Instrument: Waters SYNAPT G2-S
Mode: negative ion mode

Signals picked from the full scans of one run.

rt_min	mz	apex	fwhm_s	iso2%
11.30	309.151	3.1e2	10	-
11.30	183.011	2.7e2	9	-
11.31	130.041	3.6e2	18	-
11.31	421.188	3.1e2	11	-
11.35	206.969	2.0e2	10	-
11.38	266.148	3.8e2	7	-
11.39	200.986	3.9e2	58	-
11.39	391.226	2.1e2	20	-
11.46	144.924	2.8e2	27	-
11.48	397.227	3.2e3	10	-
11.48	389.161	3.4e2	13	-
11.50	321.174	3.8e3	14	6
11.50	527.241	2.6e2	6	-
11.51	353.142	2.9e2	51	-
11.51	218.985	2.2e2	20	-
11.53	323.189	9.7e2	10	-
11.56	489.215	6.8e2	8	-
11.56	399.194	4.0e2	8	-
11.56	393.103	2.8e2	5	-
11.56	505.190	2.6e2	6	-
11.56	228.980	2.1e2	29	-
11.58	361.166	8.0e2	11	-
11.58	377.141	2.4e2	11	-
11.59	130.041	4.7e2	14	-
11.59	415.169	2.5e2	12	-
11.61	441.253	1.9e3	9	-
11.61	125.929	4.1e2	5	-
11.66	337.209	2.9e2	12	-
11.66	174.079	2.1e2	8	-
11.68	485.279	1.1e3	9	-
11.68	836.588	3.1e2	14	-
11.74	529.306	4.5e2	14	-
11.74	573.331	3.4e2	10	-
11.74	306.917	2.1e2	15	-
11.76	411.347	4.3e2	5	-
11.78	297.154	4.4e2	7	-
11.78	109.934	4.0e2	8	-
11.79	367.217	7.1e2	12	-
11.79	380.161	3.3e2	10	-
11.79	417.184	2.4e2	20	-
11.79	349.006	2.4e2	18	-
11.81	168.989	3.3e2	31	-
11.83	197.951	2.1e2	9	-
11.85	379.157	7.2e2	17	-
11.86	183.012	3.5e2	22	-
11.88	465.303	2.5e2	17	-
11.88	353.146	2.2e2	6	-
11.88	306.921	2.1e2	11	-
11.90	145.052	3.0e2	8	-
11.93	151.011	5.0e2	6	-
11.93	438.963	4.7e2	12	-
11.93	381.174	3.0e2	16	-
11.93	541.033	2.5e2	9	-
11.96	411.243	5.4e2	6	-
11.96	415.227	4.0e2	16	-
11.96	405.193	3.8e2	9	-
11.98	338.208	1.0e3	10	-
11.98	209.079	2.4e2	47	-
11.99	308.197	3.3e2	6	-
11.99	465.307	2.5e2	36	-
11.99	153.020	2.2e2	15	-
12.01	306.923	2.4e2	7	-
12.03	187.098	2.3e2	18	-
12.05	307.194	1.0e3	14	-
12.05	124.944	2.9e2	11	-
12.08	353.142	4.1e2	14	-
12.08	193.087	2.4e2	40	-
12.11	525.036	3.3e2	50	-
12.11	695.544	3.0e2	8	-
12.13	770.516	3.7e2	6	-
12.13	135.971	3.2e2	33	-
12.13	391.227	3.0e2	10	-
12.13	455.269	2.5e2	13	-
12.13	296.948	2.5e2	29	-
12.14	770.506	2.3e2	9	-
12.16	322.893	2.1e2	22	-
12.18	178.051	2.5e2	27	-
12.19	307.197	2.9e2	17	-
12.21	209.029	2.4e2	17	-
12.23	147.067	3.1e2	21	-
12.25	280.974	3.7e2	22	-
12.25	144.924	3.1e2	10	-
12.26	381.231	2.4e3	13	9
12.26	681.533	2.6e2	11	-
12.26	218.986	2.5e2	26	-
12.29	200.992	4.5e2	8	-
12.29	454.952	2.3e2	12	-
12.31	449.220	2.6e2	7	-
12.33	172.062	2.6e2	43	-
12.33	401.005	2.4e2	13	-
12.34	306.921	3.7e2	15	-
12.34	431.198	2.7e2	26	-
12.34	423.989	2.7e2	11	-
12.36	327.185	5.8e2	10	-
12.39	316.948	2.2e2	11	-
12.41	351.219	2.7e2	12	-
12.41	423.985	2.6e2	26	-
12.43	393.172	7.1e2	14	-
12.43	183.012	3.3e2	20	-
12.45	440.954	3.1e2	16	-
